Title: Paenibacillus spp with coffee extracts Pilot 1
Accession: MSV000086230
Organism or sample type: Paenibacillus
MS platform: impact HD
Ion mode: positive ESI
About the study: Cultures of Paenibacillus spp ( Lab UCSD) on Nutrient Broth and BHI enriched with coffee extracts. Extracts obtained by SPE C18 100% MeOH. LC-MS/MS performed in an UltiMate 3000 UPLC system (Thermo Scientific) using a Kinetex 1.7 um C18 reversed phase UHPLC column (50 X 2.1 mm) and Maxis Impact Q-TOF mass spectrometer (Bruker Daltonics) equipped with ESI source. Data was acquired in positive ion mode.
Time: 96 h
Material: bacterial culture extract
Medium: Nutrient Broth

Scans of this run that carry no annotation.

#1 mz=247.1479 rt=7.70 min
over 25%: 124.0531
5 to 25%: 148.0566 / 107.0239 / 184.8637 / 83.0201 / 166.9797
up to 5%: 149.0645 / 165.0836 / 125.0594

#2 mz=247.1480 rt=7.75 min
over 25%: 124.0543
5 to 25%: 148.0588 / 165.0849 / 166.9812 / 107.0250 / 184.8645
up to 5%: 189.0898 / 83.0189 / 125.0571

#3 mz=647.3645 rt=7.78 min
over 25%: 647.3632
5 to 25%: 608.4198 / 186.9690 / 104.9559 / 609.4213 / 228.9667
up to 5%: 268.9774 / 184.8622 / 645.5689 / 175.0067 / 610.4304 / 254.9633 / 172.9538 / 176.0395 / 107.9334 / 138.9491 / 284.8002

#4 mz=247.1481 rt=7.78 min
over 25%: 124.0540
5 to 25%: 125.0574 / 148.0573 / 165.0868 / 166.9816 / 107.0229 / 83.0209
up to 5%: 184.8654

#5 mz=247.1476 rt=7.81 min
over 25%: 124.0540 / 148.0576
5 to 25%: 165.0857 / 125.0593 / 107.0264
up to 5%: 184.8623

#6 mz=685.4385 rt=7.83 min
over 25%: 685.4380
up to 5%: 519.2576 / 520.2601 / 647.3663 / 186.9717 / 104.9579 / 608.4224 / 184.8625 / 683.4287 / 254.9617 / 266.8736

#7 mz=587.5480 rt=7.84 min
over 25%: 587.5478
5 to 25%: 519.2579 / 520.2605 / 186.9694 / 585.4490 / 104.9557
up to 5%: 184.8624 / 172.9540 / 176.0412 / 474.3070 / 166.9812 / 585.5372 / 514.4583 / 175.0077 / 176.9902 / 123.0073 / 254.9610 / 268.9868

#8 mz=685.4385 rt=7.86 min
over 25%: 685.4386
up to 5%: 519.2579 / 520.2599 / 608.4191 / 104.9561 / 186.9702 / 268.9814 / 647.3649

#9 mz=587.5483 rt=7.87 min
over 25%: 587.5490
5 to 25%: 519.2605 / 520.2578 / 186.9711 / 104.9564 / 585.4516 / 176.0393
up to 5%: 90.9372 / 175.0076 / 268.9786 / 184.8629 / 585.5315 / 515.4676 / 176.9891 / 172.9546 / 209.9239 / 123.0849 / 530.3740

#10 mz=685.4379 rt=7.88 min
over 25%: 685.4372
up to 5%: 519.2560 / 186.9706 / 520.2563 / 254.9664 / 104.9567 / 647.3699

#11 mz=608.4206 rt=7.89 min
over 25%: 608.4203
5 to 25%: 186.9705 / 104.9566
up to 5%: 268.9789 / 214.9452 / 228.9660 / 605.4299 / 172.9568 / 605.5385 / 585.5334 / 196.9676 / 64.9339 / 132.9538 / 209.9229

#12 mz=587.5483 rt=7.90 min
over 25%: 587.5473
5 to 25%: 519.2567 / 585.4477 / 186.9712 / 520.2601 / 104.9579
up to 5%: 176.0411 / 254.9659 / 323.1451 / 474.3128 / 585.5243 / 521.2652 / 184.8661 / 514.4613 / 172.9515 / 166.9830 / 191.0018 / 196.9724

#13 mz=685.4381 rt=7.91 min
over 25%: 685.4384
up to 5%: 519.2568 / 186.9709 / 520.2621 / 172.9532 / 104.9562 / 647.3583

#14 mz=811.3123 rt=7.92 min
over 25%: 811.3116 / 808.0576 / 807.8090 / 808.3101 / 796.8030 / 797.0534 / 807.5576 / 796.5491
5 to 25%: 808.5552 / 797.3031 / 782.2925 / 797.5543 / 808.8074 / 782.0421 / 782.5435 / 228.9630 / 612.4158 / 809.0603

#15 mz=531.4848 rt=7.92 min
over 25%: 531.4844
5 to 25%: 458.3935 / 104.9563 / 186.9690 / 123.0833 / 176.0406 / 459.3945
up to 5%: 132.9547 / 392.3473 / 460.4115 / 184.8652 / 529.4617 / 228.9587 / 299.1019 / 124.0866

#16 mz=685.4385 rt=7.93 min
over 25%: 685.4378
up to 5%: 519.2549 / 186.9709 / 520.2603 / 104.9565

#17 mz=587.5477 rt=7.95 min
over 25%: 587.5488
5 to 25%: 519.2575 / 585.4491 / 186.9700 / 104.9549 / 520.2655
up to 5%: 585.5204 / 172.9542 / 184.8625 / 268.9805 / 272.9570 / 318.9058 / 254.9627 / 521.2621 / 514.4791 / 209.9242 / 266.8785

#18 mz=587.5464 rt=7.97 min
over 25%: 587.5472
5 to 25%: 519.2590 / 585.4457 / 520.2590
up to 5%: 186.9704 / 104.9576 / 184.8641 / 172.9542 / 268.9820 / 176.0417 / 175.0062 / 176.9888 / 585.5411 / 166.9831 / 356.9240 / 343.2161 / 254.9598 / 64.9351

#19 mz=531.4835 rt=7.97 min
over 25%: 531.4827
5 to 25%: 458.3936 / 123.0831 / 186.9705 / 104.9570 / 184.8640 / 392.3405 / 460.4229
up to 5%: 172.9525 / 64.9335 / 459.3976 / 196.9705 / 228.9597 / 166.9795 / 394.3563

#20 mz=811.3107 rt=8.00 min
over 25%: 811.3107 / 807.8050 / 808.0577 / 797.0505 / 796.7978 / 808.3084 / 796.5527 / 807.5518 / 808.5634 / 797.3040
5 to 25%: 797.5559 / 808.8155 / 782.5364 / 782.0331 / 809.3223 / 782.2867 / 809.4537 / 782.7850

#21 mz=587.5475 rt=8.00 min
over 25%: 587.5464
5 to 25%: 519.2586 / 520.2587 / 104.9562 / 585.4486 / 186.9698 / 176.0404 / 585.5245
up to 5%: 184.8637 / 514.4575 / 521.2577 / 268.9818 / 175.0095 / 172.9536 / 166.9777

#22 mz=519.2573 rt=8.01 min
over 25%: 519.2577
5 to 25%: 104.9559 / 517.4676 / 446.3932 / 444.3786 / 123.0831
up to 5%: 186.9706 / 172.9550 / 184.8656 / 517.3658 / 124.0933 / 176.0373 / 222.1333 / 64.9330 / 111.0810 / 175.0070

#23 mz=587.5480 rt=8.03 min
over 25%: 587.5464
5 to 25%: 519.2572 / 585.4490 / 186.9711 / 104.9563 / 520.2612
up to 5%: 172.9537 / 515.4604 / 184.8645 / 175.0068 / 176.0420 / 585.5118 / 514.4588 / 123.0830 / 166.9814 / 254.9643 / 521.2560

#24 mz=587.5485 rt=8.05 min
over 25%: 587.5464
5 to 25%: 519.2582 / 585.4454 / 104.9556 / 172.9540 / 520.2616
up to 5%: 186.9705 / 176.0405 / 123.0866 / 254.9633 / 514.4592 / 268.9822 / 175.0049 / 166.9827 / 189.0239 / 184.8679 / 339.1415 / 156.9588

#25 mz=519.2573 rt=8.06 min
over 25%: 519.2571
5 to 25%: 123.0839 / 104.9561 / 517.4681 / 444.3747 / 186.9724 / 446.3967
up to 5%: 184.8660 / 268.9818 / 378.3252 / 445.3835 / 176.0376 / 447.3957 / 371.1526 / 172.9546 / 196.9675 / 517.3578 / 437.1840

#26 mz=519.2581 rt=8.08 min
over 25%: 519.2571
5 to 25%: 104.9563 / 444.3777 / 123.0837 / 186.9693 / 517.4673 / 446.3915
up to 5%: 176.0396 / 378.3251 / 517.3771 / 447.3951 / 184.8627 / 437.1864 / 176.9905 / 445.3872 / 64.9348 / 172.9529 / 90.9375

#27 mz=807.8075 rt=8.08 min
over 25%: 807.8056
5 to 25%: 796.8005 / 796.5436 / 797.0475 / 186.9723 / 473.9746 / 804.7958 / 454.9607 / 804.5590 / 757.5256 / 805.0527 / 104.9571 / 728.4932 / 228.9667 / 496.3294 / 474.3121 / 583.8876 / 804.7485

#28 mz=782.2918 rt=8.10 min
over 25%: 782.2899
up to 5%: 779.2839 / 779.5284 / 186.9700 / 268.9791 / 779.0392 / 554.3727 / 583.3941 / 612.4080 / 583.8897 / 778.7368 / 778.9405 / 438.2802 / 670.4514 / 770.1411 / 467.2982 / 513.0085 / 512.6717

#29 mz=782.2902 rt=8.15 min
over 25%: 782.2902
up to 5%: 779.5394 / 116.1102 / 122.0632 / 512.6677 / 779.7738 / 779.2848 / 473.9733 / 268.9838 / 186.9702 / 670.4611 / 770.1272 / 769.7347 / 228.9619 / 778.9295 / 770.3381 / 728.4890 / 746.7213

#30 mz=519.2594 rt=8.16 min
over 25%: 519.2573
5 to 25%: 444.3801 / 123.0845 / 104.9564 / 517.4644 / 446.3956
up to 5%: 186.9710 / 175.0085 / 184.8631 / 517.3639 / 380.3496 / 445.3822 / 132.9541 / 176.0388 / 437.1869 / 168.0708 / 90.9387

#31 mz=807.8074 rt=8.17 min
over 25%: 807.8079
5 to 25%: 796.5490 / 797.0507 / 796.8015 / 804.8036 / 551.3694 / 804.5550 / 797.2980 / 409.2596 / 415.9307 / 493.3140 / 670.4567 / 254.9598 / 795.5400 / 454.9532 / 804.9564 / 467.2983 / 699.4777

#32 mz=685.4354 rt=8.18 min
over 25%: 685.4349
up to 5%: 519.2592

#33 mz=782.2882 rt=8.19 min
over 25%: 782.2869
5 to 25%: 779.5336 / 779.2790
up to 5%: 124.0542 / 254.9592 / 116.1078 / 493.3220 / 525.3452 / 779.0231 / 728.4880 / 416.2664 / 496.3197 / 438.2849 / 699.4803 / 467.8041 / 769.7254 / 186.1000 / 435.2767

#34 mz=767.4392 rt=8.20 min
over 25%: 685.4346 / 686.4391
5 to 25%: 687.4409 / 102.0908
up to 5%: 186.9714 / 688.4498

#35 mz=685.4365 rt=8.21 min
over 25%: 685.4364

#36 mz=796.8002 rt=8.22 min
over 25%: 796.7993
5 to 25%: 782.2913 / 782.5382 / 782.0332 / 782.7931
up to 5%: 793.5443 / 783.0389 / 699.4795 / 409.2596 / 670.4559 / 583.3878 / 793.7900 / 438.2780 / 435.2789 / 409.7596 / 793.3021 / 380.2316 / 612.4126

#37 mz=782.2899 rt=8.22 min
over 25%: 782.2893
5 to 25%: 116.1097
up to 5%: 641.4313 / 779.5186 / 409.2560 / 268.9802 / 779.7676 / 779.2855 / 467.3014 / 778.9285 / 438.2750 / 454.9702 / 769.9368 / 104.9558 / 525.3505 / 670.4529 / 124.0548 / 473.9816

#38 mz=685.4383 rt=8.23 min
over 25%: 685.4377

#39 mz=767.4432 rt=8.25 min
over 25%: 685.4380 / 686.4405
5 to 25%: 687.4468 / 102.0908

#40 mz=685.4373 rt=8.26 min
over 25%: 685.4371

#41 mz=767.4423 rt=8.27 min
over 25%: 685.4369 / 686.4410
5 to 25%: 687.4438 / 102.0907

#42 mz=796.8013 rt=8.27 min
over 25%: 796.8004
5 to 25%: 782.2883 / 782.5427 / 782.7892
up to 5%: 782.0391 / 132.9560 / 794.0367 / 525.3414 / 612.9149 / 454.9632 / 793.7993 / 409.2614 / 435.2746 / 607.3892 / 670.4495 / 793.5388 / 473.9724 / 583.3848

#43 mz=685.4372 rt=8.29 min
over 25%: 685.4367

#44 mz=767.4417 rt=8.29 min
over 25%: 685.4365 / 686.4403
5 to 25%: 687.4422 / 102.0916
up to 5%: 688.4478

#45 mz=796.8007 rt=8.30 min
over 25%: 796.7993
5 to 25%: 782.2884 / 782.5336 / 782.0345
up to 5%: 663.4570 / 782.7922 / 783.0428 / 525.3492 / 493.3270 / 793.7941 / 685.4404 / 607.3938 / 793.5442 / 670.4486 / 794.2946 / 612.4164 / 454.9593 / 699.4777

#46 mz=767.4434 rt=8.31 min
over 25%: 685.4387 / 686.4423
5 to 25%: 687.4440 / 102.0916
up to 5%: 688.4474

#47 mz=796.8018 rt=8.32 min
over 25%: 796.8026
5 to 25%: 782.2900 / 782.5429 / 782.0370 / 782.7922
up to 5%: 793.5444 / 783.0425 / 728.5015 / 607.3866 / 663.4493 / 758.0239 / 612.4191 / 409.2601 / 132.9565 / 447.2933 / 793.7883 / 793.1436 / 473.9776

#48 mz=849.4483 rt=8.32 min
over 25%: 685.4382 / 686.4424
5 to 25%: 687.4431
up to 5%: 104.9565 / 186.9709 / 688.4451

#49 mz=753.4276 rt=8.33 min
over 25%: 685.4373 / 686.4419
5 to 25%: 687.4438 / 88.0734
up to 5%: 688.4461 / 703.4462

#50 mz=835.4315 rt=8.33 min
over 25%: 685.4382 / 686.4415
5 to 25%: 687.4430
up to 5%: 796.7987 / 797.0495 / 797.3010

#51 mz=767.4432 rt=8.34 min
over 25%: 685.4372 / 686.4407
5 to 25%: 687.4449 / 102.0910
up to 5%: 688.4460

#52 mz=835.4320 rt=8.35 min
over 25%: 685.4382 / 686.4412
5 to 25%: 687.4454
up to 5%: 796.8041 / 797.0554 / 173.0512

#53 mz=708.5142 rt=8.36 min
over 25%: 551.3274 / 495.2633 / 607.3899 / 663.4564 / 608.3962 / 552.3292 / 496.2678 / 439.1973
5 to 25%: 664.4637 / 553.3338 / 609.3995 / 497.2688 / 665.4622 / 440.2000
up to 5%: 708.5073 / 705.4122 / 104.9565

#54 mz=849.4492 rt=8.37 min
over 25%: 685.4386 / 686.4413
5 to 25%: 687.4452
up to 5%: 104.9563 / 186.9721

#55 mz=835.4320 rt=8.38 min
over 25%: 685.4382 / 686.4417
5 to 25%: 687.4450
up to 5%: 797.0508 / 796.7991 / 173.0533

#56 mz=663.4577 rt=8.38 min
over 25%: 495.2622 / 551.3270 / 496.2674 / 439.1960
5 to 25%: 552.3322 / 607.3934 / 440.1995 / 663.4603 / 383.1347 / 608.3923
up to 5%: 497.2679 / 553.3331 / 384.1355 / 186.9708 / 327.0683 / 609.3894 / 176.0396

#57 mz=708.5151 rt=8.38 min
over 25%: 495.2611 / 607.3911 / 551.3262 / 552.3286 / 663.4546 / 608.3933
5 to 25%: 496.2677 / 664.4637 / 439.2013 / 497.2672 / 553.3321 / 609.3929
up to 5%: 665.4713 / 440.2005 / 383.1305 / 610.4112

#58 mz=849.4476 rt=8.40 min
over 25%: 685.4379 / 686.4407
5 to 25%: 687.4441
up to 5%: 186.9714 / 104.9554

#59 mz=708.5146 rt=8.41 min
over 25%: 551.3274 / 495.2627 / 607.3893 / 663.4525 / 608.3945 / 664.4552 / 496.2643 / 552.3304
5 to 25%: 439.1965 / 440.1980 / 609.4000 / 497.2692 / 553.3450
up to 5%: 665.4561 / 554.3607 / 441.2162 / 666.4555 / 705.5239

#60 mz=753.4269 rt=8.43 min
over 25%: 685.4369 / 686.4412
5 to 25%: 687.4448 / 88.0728

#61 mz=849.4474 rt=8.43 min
over 25%: 685.4365 / 686.4398
5 to 25%: 687.4443
up to 5%: 104.9558 / 186.9716

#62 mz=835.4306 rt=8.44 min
over 25%: 685.4368 / 686.4409
5 to 25%: 687.4424
up to 5%: 796.7998 / 833.3235 / 797.0559 / 796.5434 / 797.3023 / 833.5726 / 173.0521

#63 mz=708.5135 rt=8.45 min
over 25%: 551.3262 / 495.2631 / 607.3906 / 663.4537 / 552.3328 / 496.2658 / 608.3965
5 to 25%: 664.4561 / 439.1999 / 553.3314 / 104.9560 / 497.2725
up to 5%: 383.1339 / 609.3962 / 186.9722 / 665.4622 / 440.1957

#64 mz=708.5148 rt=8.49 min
over 25%: 551.3268 / 495.2630 / 607.3930 / 663.4520 / 552.3286 / 496.2637 / 608.3950 / 664.4565
5 to 25%: 439.1959 / 609.3952 / 553.3315 / 186.9719 / 665.4692 / 497.2720 / 184.8653 / 440.2014 / 705.3785
up to 5%: 705.4319

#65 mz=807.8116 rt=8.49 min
over 25%: 807.8098 / 796.7948 / 797.0518
5 to 25%: 797.3059 / 796.5436 / 435.2790 / 804.5609 / 493.3240 / 641.4418 / 571.0495 / 805.0570 / 805.3403 / 467.3044 / 775.7381 / 554.3774 / 770.1348 / 454.9620 / 380.2324

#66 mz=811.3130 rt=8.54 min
over 25%: 811.3125 / 808.0586 / 807.8087 / 796.8030 / 797.0514 / 808.3138 / 807.5570 / 797.2987
5 to 25%: 796.5519 / 808.5563 / 797.5504 / 808.8126 / 809.0601 / 808.9372
up to 5%: 782.5408 / 797.7937 / 513.0008 / 809.3411

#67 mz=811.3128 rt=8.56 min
over 25%: 811.3119 / 808.0547 / 807.8082 / 797.0511 / 796.7985 / 808.3112 / 796.5523 / 807.5547 / 808.5568
5 to 25%: 797.3051 / 797.5554 / 808.8079 / 473.9728 / 808.7407 / 729.0044 / 186.9728 / 782.5298 / 809.0644

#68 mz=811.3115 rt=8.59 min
over 25%: 811.3111 / 808.0543 / 807.8065 / 808.3114 / 797.0532 / 796.7983 / 796.5510
5 to 25%: 797.2988 / 808.5578 / 807.5571 / 808.8102 / 797.5472 / 809.3345 / 797.7970 / 809.0677 / 583.3918
up to 5%: 808.1507 / 186.9714

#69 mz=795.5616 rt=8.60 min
over 25%: 782.5374 / 782.2866 / 554.3660 / 473.9764 / 782.0414 / 782.7892 / 793.8135 / 438.2825 / 493.3206 / 496.3224 / 525.3429 / 728.5005 / 612.4106 / 513.0036 / 380.2333 / 641.9351 / 583.8932 / 415.9281

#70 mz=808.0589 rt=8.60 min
over 25%: 808.0580 / 796.8011 / 804.5571
5 to 25%: 796.5512 / 797.0494 / 554.3651 / 493.3217 / 804.8015 / 797.3008 / 532.0140 / 805.0527 / 467.2997 / 670.4578 / 435.2796 / 512.6730 / 805.5388 / 547.0247 / 512.9995

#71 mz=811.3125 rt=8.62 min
over 25%: 811.3117 / 808.0592 / 807.8079 / 796.8029 / 797.0515 / 797.3019 / 808.3093 / 807.5549 / 796.5482 / 808.5585
5 to 25%: 797.5567 / 808.8149 / 809.3169 / 809.0581
up to 5%: 415.9315 / 699.4831 / 513.0090 / 807.9536

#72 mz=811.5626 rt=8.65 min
over 25%: 811.5632 / 807.8062 / 808.0571 / 796.7984 / 808.3105 / 797.0548 / 797.3044 / 796.5497
5 to 25%: 808.5541 / 797.5557 / 807.5569 / 797.7972 / 808.8070 / 809.0593
up to 5%: 559.5190 / 809.3093 / 467.3011 / 641.4285

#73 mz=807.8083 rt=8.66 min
over 25%: 807.8082
5 to 25%: 797.0560 / 796.5426 / 805.0520 / 796.7971 / 804.5581 / 641.9399 / 670.4557 / 641.4368 / 474.3073 / 804.8005 / 186.9703 / 117.0561 / 554.3652 / 473.9807 / 583.3950 / 467.3026 / 670.9571

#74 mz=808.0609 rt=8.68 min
over 25%: 808.0574 / 796.8015
5 to 25%: 797.0537 / 415.9341 / 796.5557 / 699.4783 / 797.3012 / 805.0524 / 409.2591 / 804.7863 / 493.3224 / 435.2773 / 612.4161 / 770.3417 / 525.3474 / 670.9465 / 473.9719 / 186.9702
